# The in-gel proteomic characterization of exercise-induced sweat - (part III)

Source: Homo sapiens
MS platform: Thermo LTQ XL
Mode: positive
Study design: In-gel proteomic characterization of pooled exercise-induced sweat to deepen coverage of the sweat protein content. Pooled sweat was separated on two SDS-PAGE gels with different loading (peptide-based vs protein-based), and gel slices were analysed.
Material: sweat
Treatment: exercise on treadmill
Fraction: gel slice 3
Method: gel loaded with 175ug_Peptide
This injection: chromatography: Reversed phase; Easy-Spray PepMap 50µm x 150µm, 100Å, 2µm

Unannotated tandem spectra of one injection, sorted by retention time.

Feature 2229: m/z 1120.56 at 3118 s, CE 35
#Ion m/z	rel. int.
760.59	16
1007.18	27
1008.59	16
1059.51	21
1075.04	25
1085.18	42
1090.12	22
1091.39	16
1092.57	43
1093.69	29
1099.45	15
1102.73	100
1103.70	89
1104.72	27

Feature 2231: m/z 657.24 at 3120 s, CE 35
#Ion m/z	rel. int.
204.11	36
274.17	17
292.12	15
366.08	100
521.04	5
542.90	7
562.92	11
610.71	5
628.63	5
636.64	6
637.37	7
638.43	15
639.12	41
640.22	8

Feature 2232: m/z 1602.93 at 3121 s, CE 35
#Ion m/z	rel. int.
849.07	14
1260.60	22
1384.28	20
1408.88	23
1432.12	80
1450.53	15
1480.94	30
1500.28	26
1522.53	13
1530.00	24
1548.92	25
1553.84	100
1577.28	36
1584.67	19

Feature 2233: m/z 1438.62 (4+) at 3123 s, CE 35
#Ion m/z	rel. int.
1201.67	16
1250.45	23
1256.49	21
1293.12	77
1329.45	20
1365.76	100
1374.27	16
1377.41	12
1420.64	16
1548.17	39
1601.59	19
1602.20	68
1699.10	15
1723.95	13

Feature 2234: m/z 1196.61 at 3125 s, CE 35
#Ion m/z	rel. int.
580.50	6
693.57	12
709.77	8
710.53	100
1121.59	6
1131.67	9
1159.37	11
1160.15	11
1161.18	7
1166.93	6
1177.57	14
1178.64	62
1179.65	37
1180.47	6

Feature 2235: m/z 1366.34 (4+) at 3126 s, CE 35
#Ion m/z	rel. int.
1124.60	22
1202.03	13
1250.59	31
1256.64	30
1293.05	89
1293.86	18
1347.82	34
1499.31	17
1548.14	18
1553.52	10
1602.13	100
1699.59	10
1724.10	11
1754.02	12

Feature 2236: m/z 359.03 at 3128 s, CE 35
#Ion m/z	rel. int.
212.24	7
270.17	5
313.27	5
314.64	8
317.83	11
323.07	6
330.56	5
331.26	5
339.27	5
340.24	13
340.96	100
342.08	11
358.85	8

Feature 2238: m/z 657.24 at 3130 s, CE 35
#Ion m/z	rel. int.
204.09	35
274.13	19
291.95	13
366.05	100
563.01	7
597.88	5
612.87	6
620.80	7
636.46	5
638.21	10
638.95	41
640.14	4

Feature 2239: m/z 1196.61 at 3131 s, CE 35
#Ion m/z	rel. int.
710.51	100
1015.35	7
1121.91	6
1124.85	6
1142.53	10
1148.56	9
1151.89	6
1160.92	6
1161.63	8
1165.75	9
1172.77	6
1177.92	31
1178.75	66
1179.71	51

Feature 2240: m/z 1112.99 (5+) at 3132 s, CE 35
#Ion m/z	rel. int.
950.93	28
1054.81	34
1092.82	31
1093.82	41
1094.73	100
1097.04	26
1224.83	36
1253.24	50
1257.72	28
1267.16	29
1316.38	41
1332.04	27
1437.54	52
1438.40	27

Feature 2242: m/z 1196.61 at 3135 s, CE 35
#Ion m/z	rel. int.
692.23	7
710.45	100
807.52	6
1100.09	7
1103.88	13
1147.39	8
1159.21	7
1160.76	7
1161.63	16
1174.09	7
1176.27	8
1177.96	26
1178.76	90
1179.74	61

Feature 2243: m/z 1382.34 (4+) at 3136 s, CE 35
#Ion m/z	rel. int.
710.49	22
711.63	34
1345.55	27
1346.56	20
1358.92	18
1363.63	62
1364.87	56
1472.09	34
1477.46	17
1526.30	29
1622.99	100
1647.69	30
1690.93	19
1744.66	28

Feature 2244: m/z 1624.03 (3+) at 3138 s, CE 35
#Ion m/z	rel. int.
1301.74	5
1350.80	5
1404.76	10
1472.16	8
1477.12	10
1477.78	5
1520.70	11
1526.30	100
1530.51	4
1762.03	7
1879.67	5

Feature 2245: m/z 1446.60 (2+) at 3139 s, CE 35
#Ion m/z	rel. int.
1260.26	15
1293.40	19
1300.26	100
1336.50	16
1372.92	41
1414.07	17
1415.81	15
1427.98	16
1428.80	15
1562.48	17
1602.37	19
1611.47	16
1708.71	21
1733.67	17

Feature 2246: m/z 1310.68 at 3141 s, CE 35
#Ion m/z	rel. int.
710.47	100
711.53	20
825.61	13
1122.69	14
1127.91	22
1247.79	17
1262.15	13
1274.15	24
1275.93	26
1278.00	13
1290.07	19
1291.71	61
1292.82	70
1293.50	15

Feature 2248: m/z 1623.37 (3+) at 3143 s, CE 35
#Ion m/z	rel. int.
1299.02	7
1318.34	7
1472.02	10
1477.46	31
1526.11	100
1577.91	6
1596.54	4
1604.40	11
1761.26	5
1794.45	6
1859.65	6

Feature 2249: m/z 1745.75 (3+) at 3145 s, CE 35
#Ion m/z	rel. int.
638.73	4
1472.17	5
1586.99	4
1598.87	6
1599.56	17
1629.66	5
1636.33	11
1642.10	11
1648.01	100
1649.18	11
1668.58	9
1684.52	8
1727.57	8
1893.66	9

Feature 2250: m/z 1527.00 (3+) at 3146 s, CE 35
#Ion m/z	rel. int.
1302.48	23
1350.67	31
1370.08	18
1423.28	19
1423.98	20
1463.68	29
1472.90	26
1477.38	56
1478.02	100
1679.54	24
1689.12	50
1752.90	24
1761.91	52
1972.86	21

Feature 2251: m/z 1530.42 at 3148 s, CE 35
#Ion m/z	rel. int.
962.61	40
1002.65	28
1305.85	57
1369.89	31
1384.36	79
1403.92	26
1414.01	29
1420.91	56
1430.73	41
1463.03	24
1497.07	27
1505.65	54
1509.95	41
1511.77	100

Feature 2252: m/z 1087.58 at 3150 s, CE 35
#Ion m/z	rel. int.
453.40	10
481.24	15
727.97	49
728.62	100
840.39	25
941.77	10
973.08	11
1041.40	15
1043.53	12
1050.29	11
1051.36	14
1068.46	36
1069.42	53
1070.32	22

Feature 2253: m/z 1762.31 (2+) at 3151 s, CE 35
#Ion m/z	rel. int.
1204.71	5
1578.71	9
1611.04	5
1623.56	5
1628.84	8
1661.97	5
1679.68	59
1680.43	7
1688.58	100
1697.89	5
1732.36	6
1734.37	12
1890.99	5
1951.48	10

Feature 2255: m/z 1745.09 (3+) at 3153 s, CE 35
#Ion m/z	rel. int.
540.66	10
1024.54	9
1403.58	17
1472.16	10
1488.48	10
1539.65	14
1562.25	9
1574.55	9
1599.05	35
1641.30	18
1647.57	100
1708.80	17
1722.27	19
1964.93	33

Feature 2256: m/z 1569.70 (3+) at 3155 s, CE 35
#Ion m/z	rel. int.
1423.64	13
1472.28	100
1870.86	6

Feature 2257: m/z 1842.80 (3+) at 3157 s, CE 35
#Ion m/z	rel. int.
1198.48	14
1240.07	37
1568.11	17
1647.76	100
1654.83	14
1710.95	18
1737.60	13
1739.87	22
1744.72	28
1760.94	28
1805.79	14
1806.48	20
1817.88	38
1998.52	39

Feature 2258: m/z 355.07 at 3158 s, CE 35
#Ion m/z	rel. int.
266.99	100
284.45	5
285.08	10
291.03	5
308.77	5
310.05	7
310.94	9
313.77	7
327.01	9
334.95	9
336.32	18
337.02	74
338.04	11
354.89	6

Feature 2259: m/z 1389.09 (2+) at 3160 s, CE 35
#Ion m/z	rel. int.
1208.67	30
1216.02	23
1242.57	100
1315.46	49
1316.17	54
1350.21	25
1360.24	85
1369.74	29
1370.65	46
1481.22	28
1486.45	33
1534.39	50
1571.41	24
1585.88	27

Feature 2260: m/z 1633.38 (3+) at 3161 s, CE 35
#Ion m/z	rel. int.
1350.85	10
1356.16	17
1425.90	12
1487.25	30
1520.62	12
1526.30	68
1529.84	17
1535.80	100
1584.78	10
1612.72	18
1614.97	15
1734.62	10
1791.28	9
1803.66	26

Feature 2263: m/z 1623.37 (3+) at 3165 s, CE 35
#Ion m/z	rel. int.
1324.62	6
1380.58	8
1404.52	6
1423.30	7
1436.83	6
1471.66	10
1477.31	26
1526.00	100
1531.82	6
1532.66	6
1599.41	9
1761.40	10
1847.88	12
1869.89	8

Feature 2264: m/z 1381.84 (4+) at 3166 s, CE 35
#Ion m/z	rel. int.
710.42	63
711.62	64
1122.79	23
1333.34	29
1344.68	23
1363.45	69
1364.78	100
1415.91	22
1472.18	33
1504.67	25
1582.96	23
1622.85	60
1647.93	24
1886.66	30

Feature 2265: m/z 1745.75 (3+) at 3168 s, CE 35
#Ion m/z	rel. int.
1129.70	6
1404.67	7
1500.41	6
1526.08	18
1599.12	19
1648.03	100
1655.12	4
1672.63	8
1696.05	7
1708.82	9
1714.37	16
1727.14	19
1826.73	12
1943.62	10

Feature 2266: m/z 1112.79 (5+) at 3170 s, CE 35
#Ion m/z	rel. int.
959.09	58
966.47	64
1006.10	53
1065.75	61
1068.27	66
1075.85	55
1091.63	55
1093.55	85
1094.33	95
1095.10	77
1183.90	66
1196.21	100
1224.70	69
1281.82	54

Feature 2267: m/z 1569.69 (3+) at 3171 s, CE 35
#Ion m/z	rel. int.
1301.51	32
1423.30	62
1428.51	36
1472.12	100
1472.93	26
1515.42	38
1541.97	37
1546.94	28
1550.09	32
1550.88	38
1591.08	25
1642.59	29
1760.97	44
1943.79	74

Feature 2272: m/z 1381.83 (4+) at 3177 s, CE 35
#Ion m/z	rel. int.
710.55	20
1309.45	22
1363.62	26
1364.54	26
1365.54	15
1472.20	18
1477.63	20
1526.32	100
1569.63	18
1599.39	26
1623.25	90
1648.00	29
1648.66	14
1745.05	32

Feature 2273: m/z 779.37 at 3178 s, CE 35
#Ion m/z	rel. int.
551.18	21
664.70	42
666.18	43
719.90	15
732.85	15
734.03	15
735.05	14
742.50	15
743.14	32
751.36	37
758.83	32
760.70	100
761.42	79
762.49	73

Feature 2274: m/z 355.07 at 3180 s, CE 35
#Ion m/z	rel. int.
267.06	100
284.23	9
285.02	10
291.00	6
309.23	6
310.18	9
311.15	10
313.92	13
319.25	7
327.25	6
335.03	6
336.45	27
337.10	81
338.09	12

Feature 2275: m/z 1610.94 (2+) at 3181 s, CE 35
#Ion m/z	rel. int.
941.59	20
972.70	28
1275.05	22
1348.42	34
1366.19	35
1385.31	24
1391.17	20
1416.45	22
1505.64	29
1533.23	33
1537.32	27
1572.56	100
1593.62	73
1713.55	61

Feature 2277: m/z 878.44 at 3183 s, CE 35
#Ion m/z	rel. int.
763.53	39
764.52	21
765.51	50
818.80	22
832.14	19
833.29	16
841.34	13
842.00	15
849.90	16
850.56	31
857.98	23
859.73	79
860.50	100
861.57	79

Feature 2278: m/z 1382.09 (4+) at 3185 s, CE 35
#Ion m/z	rel. int.
710.39	49
711.39	45
1125.99	35
1174.62	34
1267.22	51
1361.38	41
1363.18	58
1364.13	55
1477.05	45
1526.11	94
1569.14	56
1622.72	100
1623.57	72
1680.23	40

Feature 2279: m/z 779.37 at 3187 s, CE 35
#Ion m/z	rel. int.
551.19	23
664.50	28
665.20	13
666.38	32
719.37	14
733.29	16
734.50	13
742.98	28
744.41	17
751.37	22
759.03	22
760.55	43
761.23	100
762.43	60

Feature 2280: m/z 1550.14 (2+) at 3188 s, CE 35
#Ion m/z	rel. int.
919.84	15
1266.97	20
1318.70	18
1367.95	23
1500.24	20
1505.12	18
1515.53	23
1524.82	22
1529.56	21
1531.57	23
1532.47	100
1618.67	14
1693.90	43
1714.43	15

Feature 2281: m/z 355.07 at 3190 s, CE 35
#Ion m/z	rel. int.
267.04	100
284.44	7
285.16	5
310.39	6
311.20	11
313.83	13
319.05	6
326.01	5
327.03	10
335.03	11
336.07	18
337.01	85
338.10	10
354.98	5

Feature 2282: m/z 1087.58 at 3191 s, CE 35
#Ion m/z	rel. int.
481.11	13
560.43	10
727.63	15
728.52	100
840.57	18
972.81	6
1030.36	9
1041.27	7
1048.75	6
1055.86	7
1068.25	19
1069.15	36
1069.88	8
1070.63	6

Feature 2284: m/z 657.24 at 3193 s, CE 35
#Ion m/z	rel. int.
204.04	39
274.15	18
292.04	13
366.18	100
521.07	5
542.94	10
563.15	9
610.74	8
612.97	7
618.89	5
621.07	10
637.01	10
638.85	46
639.95	7

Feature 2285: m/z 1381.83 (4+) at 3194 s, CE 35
#Ion m/z	rel. int.
710.31	36
1308.50	31
1322.26	30
1344.19	28
1355.99	31
1363.08	33
1363.81	100
1364.77	30
1471.42	48
1477.03	38
1525.58	96
1573.84	39
1622.61	55
1687.56	32

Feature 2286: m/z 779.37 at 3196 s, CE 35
#Ion m/z	rel. int.
480.17	24
664.32	19
665.03	33
666.31	25
719.66	19
733.06	21
734.22	20
743.14	45
744.38	22
751.06	23
759.06	20
760.33	27
761.16	100
762.35	77

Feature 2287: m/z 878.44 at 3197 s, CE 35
#Ion m/z	rel. int.
664.21	16
741.96	13
763.78	22
764.58	15
765.31	38
779.42	17
818.45	15
831.54	17
833.73	21
841.94	30
850.47	46
859.65	74
860.42	100
861.43	85

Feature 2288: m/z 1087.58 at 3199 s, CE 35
#Ion m/z	rel. int.
481.23	15
560.19	10
727.17	14
728.45	100
840.56	18
973.00	17
979.36	10
1042.98	9
1050.83	10
1055.05	11
1066.22	9
1068.90	45
1069.94	25
1070.85	9

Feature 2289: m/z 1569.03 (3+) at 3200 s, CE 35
#Ion m/z	rel. int.
1210.14	17
1349.95	18
1405.91	19
1417.60	13
1471.53	100
1473.51	18
1511.95	20
1525.35	22
1547.88	21
1549.76	11
1551.74	16
1599.02	32
1759.27	19
1843.54	14

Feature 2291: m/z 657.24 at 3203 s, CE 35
#Ion m/z	rel. int.
204.06	30
274.19	17
292.06	15
366.15	100
543.14	6
562.96	7
611.09	5
613.06	4
621.00	11
637.15	10
638.36	20
639.15	50
640.15	5
656.94	5

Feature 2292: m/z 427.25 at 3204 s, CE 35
#Ion m/z	rel. int.
333.04	8
355.30	5
369.06	7
383.05	6
383.85	9
385.95	9
391.05	6
399.02	7
407.12	15
408.29	13
409.02	100
410.13	14
426.90	8

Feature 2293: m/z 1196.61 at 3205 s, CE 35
#Ion m/z	rel. int.
675.59	5
693.18	11
710.48	100
728.61	7
1082.81	6
1136.86	9
1149.89	8
1159.74	6
1160.56	6
1175.85	6
1176.49	6
1178.20	56
1179.14	57
1179.97	11

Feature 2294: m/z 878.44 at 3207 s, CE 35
#Ion m/z	rel. int.
761.24	12
763.94	16
765.00	21
765.67	12
818.89	11
831.79	14
833.64	22
841.24	8
841.99	9
850.42	33
858.04	17
859.33	20
860.28	100
861.43	46

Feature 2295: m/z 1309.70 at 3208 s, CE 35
#Ion m/z	rel. int.
710.50	100
970.46	15
1131.16	17
1139.53	19
1163.10	17
1176.67	23
1194.83	16
1202.22	16
1249.09	17
1282.38	22
1289.36	23
1290.73	31
1291.55	72
1292.64	19

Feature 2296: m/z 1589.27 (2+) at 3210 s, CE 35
#Ion m/z	rel. int.
1404.25	38
1442.28	47
1466.00	50
1472.28	61
1539.67	34
1552.36	100
1561.41	98
1564.12	91
1565.99	34
1570.69	48
1571.77	40
1700.22	85
1773.58	39
1865.27	48

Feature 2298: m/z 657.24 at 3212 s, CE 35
#Ion m/z	rel. int.
204.06	31
274.13	18
292.10	16
366.09	100
520.83	6
543.03	10
563.01	9
611.02	7
613.19	7
620.91	15
636.45	7
637.35	12
638.31	9
639.17	66

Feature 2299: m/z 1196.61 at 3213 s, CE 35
#Ion m/z	rel. int.
693.44	6
710.45	100
711.45	33
790.79	6
1053.13	6
1060.81	8
1083.49	6
1160.71	19
1161.58	11
1166.75	12
1176.16	9
1178.72	56
1179.61	69
1180.59	39

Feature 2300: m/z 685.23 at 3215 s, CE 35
#Ion m/z	rel. int.
549.13	14
557.25	8
571.01	19
590.89	10
610.32	10
625.48	10
638.93	20
641.14	17
648.88	46
657.38	10
664.89	33
666.36	36
667.07	100
667.92	11

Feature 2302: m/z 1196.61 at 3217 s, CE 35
#Ion m/z	rel. int.
710.46	100
952.80	6
1027.00	7
1131.55	8
1140.27	6
1142.36	6
1152.65	7
1160.17	9
1160.88	7
1174.31	9
1177.02	7
1178.51	65
1179.57	56
1181.59	6

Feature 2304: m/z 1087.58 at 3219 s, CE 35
#Ion m/z	rel. int.
368.14	10
481.17	20
710.34	11
727.33	9
728.56	100
941.45	11
972.94	10
1040.54	12
1050.69	14
1051.83	18
1059.47	12
1066.84	24
1068.67	36
1069.42	27

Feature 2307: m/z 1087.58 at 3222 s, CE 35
#Ion m/z	rel. int.
481.33	8
564.34	12
727.42	13
728.53	100
840.25	26
941.27	10
951.22	11
973.03	10
973.91	9
989.66	9
1040.87	9
1050.71	19
1068.66	52
1069.59	32
